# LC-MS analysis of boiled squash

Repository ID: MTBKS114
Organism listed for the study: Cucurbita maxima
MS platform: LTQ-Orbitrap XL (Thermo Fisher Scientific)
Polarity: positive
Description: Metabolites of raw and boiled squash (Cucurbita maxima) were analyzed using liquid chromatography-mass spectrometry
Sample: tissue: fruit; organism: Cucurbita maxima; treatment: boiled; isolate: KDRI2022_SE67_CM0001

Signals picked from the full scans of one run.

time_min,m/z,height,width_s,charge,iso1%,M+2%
16.32,223.133,1.5e5,8,-,-,-
16.32,385.185,1.2e5,8,1,18,-
16.35,307.102,1.6e5,8,1,13,-
16.35,375.126,1.2e5,7,-,-,-
16.35,235.175,1.2e5,13,-,-,-
16.35,353.144,1.2e5,8,-,-,-
16.35,289.092,9.7e4,8,-,-,-
16.35,423.108,7.9e4,8,-,-,-
16.38,195.088,6.0e5,23,-,-,-
16.38,102.091,3.0e5,140,1,4,-
16.38,466.171,6.1e4,7,-,-,-
16.43,400.182,1.0e5,8,-,-,-
16.43,786.165,9.7e4,8,1,23,-
16.43,235.171,6.4e4,18,-,-,-
16.43,339.155,5.8e4,8,-,-,-
16.46,295.102,2.4e5,6,1,11,-
16.46,391.157,1.4e5,10,1,12,-
16.46,754.370,9.3e4,6,-,-,-
16.46,397.170,9.3e4,6,-,-,-
16.46,393.133,8.5e4,8,-,-,-
16.46,261.108,7.7e4,10,-,-,-
16.46,442.228,7.6e4,8,-,-,-
16.46,369.175,7.1e4,6,-,-,-
16.46,259.081,6.2e4,6,-,-,-
16.46,237.133,5.8e4,8,-,-,-
16.49,666.265,1.8e5,6,-,-,-
16.49,544.239,8.2e4,8,1,29,-
16.49,378.139,7.2e4,8,-,-,-
16.51,253.118,1.7e5,10,1,12,-
16.51,299.094,1.5e5,8,1,29,36
16.54,360.018,1.0e5,11,-,-,-
16.54,298.103,9.6e4,8,-,-,-
16.54,136.061,6.3e4,6,-,-,-
16.56,102.128,4.5e5,88,-,-,-
16.56,353.134,1.6e5,10,1,14,-
16.56,396.186,1.1e5,8,-,-,-
16.56,367.150,8.6e4,13,1,19,-
16.59,132.102,3.9e5,37,-,-,-
16.62,490.210,2.3e5,8,1,22,-
16.62,590.244,7.9e4,8,1,23,-
16.65,442.207,1.9e5,9,1,22,-
16.65,361.128,1.2e5,9,-,-,-
16.65,419.131,6.6e4,9,-,-,-
16.68,379.139,5.6e5,9,1,18,-
16.68,397.149,6.9e4,9,-,-,-
16.68,324.201,5.9e4,10,-,-,-
16.70,235.174,1.2e5,39,-,-,-
16.70,261.144,8.9e4,7,-,-,-
16.76,195.088,5.9e5,660,-,-,-
16.76,503.187,6.5e4,9,-,-,-
16.82,427.160,7.6e4,9,-,-,-
16.85,307.168,1.7e5,12,1,13,-
16.88,690.297,4.0e5,7,1,31,-
16.88,132.102,3.6e5,69,-,-,-
16.88,419.213,1.2e5,9,-,-,-
16.88,718.328,8.8e4,9,1,36,-
16.88,382.243,7.1e4,9,-,-,-
16.91,223.108,6.5e4,7,-,-,-
16.97,386.202,5.4e5,9,1,15,-
16.97,414.233,2.7e5,9,1,14,-
16.97,400.218,7.1e4,9,-,-,-
16.97,551.853,5.8e4,59,-,-,-
17.00,814.988,2.1e5,33,1,35,100
17.00,441.190,7.8e4,9,-,-,-
17.02,441.175,1.5e5,9,1,20,-
17.02,134.068,1.1e5,7,-,-,-
17.02,812.991,9.7e4,31,1,31,-
17.05,133.065,5.7e5,5,-,-,-
17.05,476.212,3.2e5,9,1,24,-
17.05,504.244,1.3e5,9,-,-,-
17.05,818.982,1.2e5,33,1,29,34
17.08,708.344,8.6e4,10,1,32,-
17.11,395.133,7.2e4,7,-,-,-
17.14,235.175,1.2e5,26,-,-,-
17.17,398.202,1.7e5,8,1,16,-
17.17,426.233,1.0e5,10,-,-,-
17.17,342.176,7.1e4,8,-,-,-
17.20,233.059,8.7e4,13,-,-,-
17.22,261.144,5.3e5,10,1,9,-
17.22,222.116,9.2e4,10,-,-,-
17.22,643.932,8.2e4,8,-,-,-
17.22,644.132,7.0e4,8,-,-,-
17.25,436.181,2.0e5,8,1,15,-
17.25,379.160,1.7e5,8,1,14,-
17.25,414.197,1.4e5,8,1,17,-
17.25,206.094,1.4e5,6,-,-,-
17.25,235.175,1.1e5,24,-,-,-
17.25,397.170,1.1e5,8,-,-,-
17.25,442.228,1.0e5,8,-,-,-
17.25,405.118,7.0e4,8,-,-,-
17.27,601.260,3.2e5,6,1,22,-
17.27,623.245,2.5e5,6,1,35,-
17.27,235.186,1.4e5,34,1,15,-
17.27,419.152,7.9e4,8,-,-,-
17.27,458.165,7.4e4,8,1,22,-
17.27,615.255,6.1e4,7,-,-,-
17.30,206.094,2.6e5,4,1,15,-
17.30,931.356,2.0e5,6,1,47,-
17.30,744.292,1.4e5,7,1,30,-
17.30,645.229,1.2e5,7,1,39,-
17.30,281.113,8.5e4,7,-,-,-
17.30,677.255,7.0e4,6,-,-,-
17.30,1305.787,6.2e4,6,1,42,-
17.32,607.264,1.9e5,23,1,34,90
17.32,561.171,1.4e5,7,1,33,-
17.32,727.266,7.7e4,9,1,28,-
17.32,295.129,7.3e4,6,-,-,-
17.32,608.267,6.0e4,20,-,-,-
17.35,427.196,3.7e5,6,1,21,-
17.35,445.207,2.2e5,6,1,24,-
17.35,490.264,2.1e5,7,1,25,-
17.35,538.232,1.8e5,6,-,-,-
17.35,467.189,1.4e5,7,1,25,-
17.35,235.185,1.1e5,69,-,-,-
17.35,1139.653,7.1e4,14,1,64,22
17.35,374.108,6.8e4,10,-,-,-
17.37,328.233,1.5e5,9,1,14,-
17.40,231.170,7.8e4,9,-,-,-
17.42,822.339,5.8e5,6,1,35,10
17.42,473.123,3.3e5,9,1,21,-
17.42,829.271,2.9e5,8,1,34,-
17.42,441.115,2.6e5,11,1,17,-
17.42,213.091,2.1e5,6,-,-,-
17.42,827.295,1.9e5,8,1,39,8
17.42,1011.492,1.6e5,9,2,116,-
17.42,510.079,1.3e5,9,1,29,41
17.42,429.139,1.3e5,6,-,-,-
17.42,221.057,1.3e5,9,-,-,-
17.42,503.084,1.2e5,9,1,27,-
17.42,866.227,7.5e4,6,1,35,-
17.42,269.102,7.5e4,8,-,-,-
17.42,422.133,7.0e4,8,2,49,-
17.42,187.144,6.6e4,8,-,-,-
17.42,369.165,6.4e4,8,-,-,-
17.45,816.985,1.8e5,27,1,34,61
17.45,1011.434,1.1e5,9,1,53,17
17.45,808.323,5.8e4,6,-,-,-
17.47,424.254,4.1e5,8,1,22,-
17.47,209.154,4.1e5,8,1,12,-
17.47,406.171,3.3e5,8,1,18,-
17.47,814.988,1.9e5,27,-,-,-
17.47,434.202,1.1e5,8,1,20,-
17.47,452.285,1.1e5,8,1,32,-
17.47,812.991,8.9e4,27,-,-,-
17.47,389.217,6.1e4,6,-,-,-
17.47,167.070,5.7e4,10,-,-,-
17.50,281.113,2.2e5,7,1,14,-
17.50,506.223,8.3e4,8,-,-,-
17.50,822.375,6.0e4,8,-,-,-
17.53,223.133,5.1e5,9,1,14,-
17.53,241.143,2.9e5,7,1,10,-
17.53,425.178,1.8e5,9,1,15,-
17.53,590.244,1.3e5,7,-,-,-
17.53,205.122,1.3e5,9,-,-,-
17.53,385.185,8.4e4,9,-,-,-
17.53,215.139,6.0e4,9,-,-,-
17.56,193.122,5.8e4,7,-,-,-
17.59,538.232,7.1e4,7,-,-,-
17.62,490.210,2.0e5,9,1,25,-
17.62,346.150,1.7e5,9,-,-,-
17.62,588.825,8.2e4,7,2,69,-
17.62,589.076,7.2e4,9,-,-,-
17.65,504.226,1.5e5,7,-,-,-
17.68,204.087,4.2e5,10,1,7,-
17.68,163.075,1.9e5,9,-,-,-
17.68,360.165,1.6e5,9,-,-,-
17.68,131.049,7.8e4,9,-,-,-
17.68,388.196,7.3e4,9,-,-,-
17.68,186.076,6.4e4,10,-,-,-
17.76,794.326,5.8e4,9,-,-,-
17.79,318.118,2.0e5,9,1,13,-
17.79,346.149,1.7e5,9,-,-,-
17.79,434.275,1.6e5,7,1,18,-
17.79,175.148,1.4e5,7,-,-,-
17.79,117.091,1.3e5,9,-,-,-
17.79,139.039,1.2e5,9,-,-,-
17.79,406.243,9.4e4,9,-,-,-
17.79,353.196,8.9e4,7,-,-,-
17.79,520.202,7.9e4,9,-,-,-
17.79,403.157,7.5e4,17,-,-,-
17.79,301.092,6.9e4,9,-,-,-
17.82,163.096,5.0e5,9,1,6,-
17.82,325.149,4.7e5,9,1,14,-
17.82,361.139,3.3e5,9,1,18,-
17.82,752.334,1.9e5,9,1,35,-
17.82,347.131,1.8e5,9,1,16,-
17.82,395.113,8.9e4,9,-,-,-
17.85,428.191,5.7e5,9,1,23,-
17.85,393.154,5.2e5,9,1,19,-
17.85,237.123,4.6e5,7,1,12,-
17.85,821.323,2.6e5,7,1,42,-
17.85,564.301,2.1e5,9,1,28,-
17.85,357.133,1.9e5,9,1,25,-
17.85,351.166,1.7e5,7,-,-,-
17.85,367.211,1.4e5,7,1,21,-
17.85,1015.494,9.8e4,9,2,90,-
17.85,347.149,9.5e4,9,-,-,-
17.85,329.138,7.7e4,9,-,-,-
17.85,404.191,7.6e4,10,-,-,-
17.85,499.139,7.2e4,9,-,-,-
17.85,349.201,6.1e4,7,-,-,-
17.85,369.154,5.7e4,9,-,-,-
17.88,457.112,1.3e5,9,1,15,-
17.88,456.223,9.2e4,9,-,-,-
17.88,808.360,8.8e4,9,-,-,-
17.88,295.102,6.8e4,16,-,-,-
17.91,439.217,3.0e5,9,1,21,-
17.91,484.275,1.4e5,9,1,25,-
17.91,456.244,1.4e5,9,1,16,-
17.94,456.172,3.7e5,7,1,16,-
17.94,234.134,9.5e4,9,-,-,-
17.94,524.176,6.5e4,9,-,-,-
17.94,610.234,6.5e4,9,-,-,-
17.97,596.328,4.1e5,10,1,29,6
17.97,803.418,9.9e4,7,1,44,-
17.97,624.359,8.1e4,10,1,28,-
17.97,319.151,7.9e4,9,-,-,-
17.97,672.286,6.0e4,7,-,-,-
17.99,102.128,5.6e5,9,-,-,-
17.99,676.275,2.1e5,7,1,32,-
17.99,400.217,1.0e5,7,-,-,-
17.99,785.407,9.7e4,9,1,47,-
18.02,235.175,1.2e5,43,-,-,-
18.05,474.218,1.3e5,9,-,-,-
18.05,291.156,6.4e4,9,-,-,-
18.08,427.157,2.0e5,9,1,19,-
18.08,702.297,1.3e5,9,1,34,-
18.08,724.323,5.8e4,7,-,-,-
18.08,365.196,5.7e4,9,-,-,-
18.11,562.286,1.9e5,7,1,25,-
18.11,313.143,1.5e5,9,-,-,-
18.11,657.275,9.8e4,9,1,22,-
18.11,414.176,9.5e4,7,-,-,-
18.11,495.222,9.4e4,9,-,-,-
18.11,325.092,8.9e4,9,-,-,-
18.11,331.154,8.3e4,9,1,22,-
18.14,702.333,2.9e5,9,1,37,-
18.14,372.180,9.4e4,9,1,26,-
18.14,679.257,8.0e4,9,1,38,-
18.14,399.205,7.4e4,12,-,-,-
18.17,340.196,5.6e5,9,1,14,-
18.17,295.129,3.0e5,9,1,12,-
18.17,434.202,2.8e5,9,1,17,-
18.17,295.139,2.7e5,9,1,12,-
18.17,462.233,2.2e5,9,1,25,-
18.17,317.120,1.3e5,9,-,-,-
18.17,399.165,1.0e5,9,1,24,-
18.17,439.157,9.9e4,10,1,17,-
18.17,506.223,7.4e4,9,-,-,-
18.17,370.171,6.1e4,9,-,-,-
18.20,351.216,3.8e5,9,1,23,10
18.20,576.338,2.0e5,9,1,28,-
18.20,333.206,9.6e4,9,1,18,-
18.20,553.262,8.2e4,9,1,30,-
18.20,383.206,6.1e4,9,-,-,-
18.23,225.148,7.9e4,10,-,-,-
18.23,436.181,6.8e4,7,-,-,-
18.25,564.301,1.4e5,8,1,33,-
18.28,372.259,8.4e4,10,-,-,-
18.34,408.180,2.0e5,7,1,17,-
18.36,279.137,4.1e5,8,1,11,4
18.36,412.254,1.8e5,8,1,16,-
18.36,367.196,1.6e5,8,-,-,-
18.36,384.223,1.6e5,8,1,17,-
18.36,187.133,1.6e5,7,-,-,-
18.36,149.074,1.5e5,8,-,-,-
18.36,433.134,1.3e5,10,1,24,-
18.36,324.195,1.1e5,8,1,16,-
18.36,205.143,7.6e4,7,-,-,-
18.36,261.127,6.5e4,8,-,-,-
18.39,204.027,6.1e4,41,-,-,-
18.42,235.175,1.6e5,30,-,-,-
18.42,235.186,1.3e5,21,-,-,-
18.45,676.354,1.7e5,8,1,32,-
18.45,374.108,7.0e4,8,-,-,-
18.47,344.134,2.4e5,8,1,17,-
18.47,372.165,8.2e4,8,-,-,-
18.47,546.291,6.7e4,8,-,-,-
18.53,408.223,2.0e5,8,1,21,-
18.53,211.133,1.1e5,8,-,-,-
18.53,436.254,9.9e4,8,1,21,-
18.53,235.190,6.5e4,43,-,-,-
18.56,202.126,5.9e5,800,-,-,-
18.56,448.181,2.9e5,8,1,21,-
18.56,100.112,1.5e5,57,-,-,-
18.56,476.212,1.2e5,8,1,24,-
18.56,188.110,1.1e5,672,-,-,-
18.56,401.155,1.0e5,8,-,-,-
18.56,222.076,9.2e4,8,-,-,-
18.56,263.179,6.2e4,283,-,-,-
18.56,429.187,6.1e4,7,-,-,-
18.56,235.168,6.1e4,18,-,-,-
18.59,584.255,1.2e5,8,1,19,-
18.59,269.102,1.1e5,8,-,-,-
18.61,425.142,3.2e5,8,1,20,-
18.61,648.324,2.5e5,6,2,53,-
18.61,355.171,1.8e5,8,-,-,-
18.61,1011.434,1.8e5,8,1,50,19
18.61,427.118,1.5e5,8,1,19,-
18.61,408.180,7.6e4,8,-,-,-
18.64,401.180,4.3e5,8,1,20,-
18.64,822.339,3.1e5,6,1,34,-
18.64,295.102,2.2e5,8,1,10,-
18.64,562.286,1.3e5,8,1,20,-
18.64,1011.491,1.0e5,8,2,135,-
18.64,441.116,8.9e4,8,-,-,-
18.64,827.294,7.4e4,8,-,-,-
18.64,383.202,7.4e4,8,-,-,-
18.64,221.057,6.4e4,8,-,-,-
18.66,446.238,2.3e5,8,1,19,-
18.66,239.128,1.5e5,8,1,15,-
18.66,233.168,7.1e4,410,-,-,-
18.66,418.207,6.8e4,8,-,-,-
18.66,203.129,6.6e4,654,-,-,-
18.69,564.301,2.6e5,7,1,30,-
18.69,547.275,7.9e4,8,-,-,-
18.69,592.333,6.5e4,8,-,-,-
18.69,367.211,5.9e4,7,-,-,-
18.72,400.218,3.7e5,10,1,15,-
18.72,333.206,6.5e4,7,-,-,-
18.75,428.249,1.4e5,10,1,18,-
18.78,758.360,1.3e5,7,1,27,-
18.78,396.186,1.2e5,8,1,18,-
18.81,384.186,3.0e5,9,1,13,-
18.81,133.065,2.9e5,5,1,10,-
18.81,412.218,2.0e5,17,1,18,-
18.81,302.207,9.4e4,9,-,-,-
18.81,646.276,9.3e4,56,-,-,-
18.81,349.149,9.0e4,9,-,-,-
18.81,376.179,8.6e4,7,-,-,-
18.81,317.211,7.6e4,7,-,-,-
18.81,335.222,7.3e4,7,-,-,-
18.81,532.311,7.2e4,7,-,-,-
18.83,441.233,2.4e5,8,1,21,-
18.83,458.259,7.9e4,12,1,20,-
18.86,834.375,1.5e5,8,1,39,-
18.86,486.291,9.8e4,8,1,23,-
18.86,596.328,8.7e4,9,-,-,-
18.89,261.087,4.8e5,9,1,12,-
18.89,854.402,2.4e5,9,1,34,-
18.89,882.433,7.8e4,7,-,-,-
18.92,762.275,2.9e5,7,1,33,-
18.92,675.322,8.3e4,7,-,-,-
18.92,320.124,6.2e4,9,-,-,-
18.95,144.982,4.8e5,240,-,-,-
18.95,645.272,2.8e5,65,-,-,-
18.95,440.249,9.8e4,9,-,-,-
18.98,400.218,3.1e5,8,1,20,-
18.98,506.223,2.0e5,7,1,26,-
18.98,428.249,1.5e5,8,1,16,-
18.98,534.254,1.3e5,7,1,22,-
18.98,489.196,1.0e5,10,1,19,-
18.98,471.186,1.0e5,7,1,23,-
18.98,785.370,6.2e4,8,1,37,-
19.00,130.159,4.1e5,14,1,6,-
19.00,708.344,2.6e5,7,1,27,-
19.00,691.317,2.4e5,7,1,36,-
19.00,408.132,8.3e4,7,-,-,-
19.03,448.181,1.5e5,8,-,-,-
19.03,546.291,1.4e5,8,1,28,-
19.03,114.091,1.4e5,10,-,-,-
19.03,736.375,1.1e5,8,1,38,-
19.03,476.212,7.9e4,7,-,-,-
19.06,219.170,1.2e5,10,-,-,-
19.06,700.281,1.0e5,9,1,38,-
19.06,410.238,1.0e5,9,-,-,-
19.06,174.112,1.0e5,8,-,-,-
19.09,349.201,1.6e5,9,1,20,-
19.09,416.285,1.2e5,9,1,16,-
19.09,652.228,5.9e4,7,-,-,-
19.12,393.129,5.5e5,7,1,19,-
19.12,562.286,4.6e5,9,1,28,-
19.12,590.317,1.5e5,9,1,27,-
19.12,365.196,1.1e5,9,-,-,-
19.12,719.297,1.0e5,9,-,-,-
19.12,245.186,5.8e4,9,-,-,-
19.15,736.323,1.8e5,9,1,30,-
19.15,441.233,1.2e5,7,-,-,-
19.15,508.282,7.3e4,7,2,54,-
19.17,248.113,8.9e4,9,-,-,-
19.20,355.171,5.3e5,9,1,13,-
19.20,576.338,2.6e5,9,1,28,-
19.20,383.203,2.5e5,9,1,17,-
19.20,351.216,2.1e5,9,1,20,-
19.20,217.097,1.0e5,9,-,-,-
19.20,176.092,9.2e4,9,-,-,-
19.20,553.261,7.3e4,9,-,-,-
19.20,360.126,5.9e4,9,-,-,-
19.23,531.280,3.2e5,9,1,28,-
19.23,820.317,1.3e5,7,1,42,-
19.23,835.353,9.1e4,9,1,53,-
19.23,447.140,7.8e4,7,-,-,-
19.23,333.206,6.7e4,9,-,-,-
19.23,450.197,6.5e4,9,-,-,-
19.26,840.423,6.2e4,7,1,52,-
19.29,235.175,1.4e5,42,-,-,-
19.29,430.228,1.3e5,8,-,-,-
19.29,458.259,1.2e5,8,1,20,-
19.29,406.207,9.6e4,8,-,-,-
19.29,227.128,6.9e4,8,-,-,-
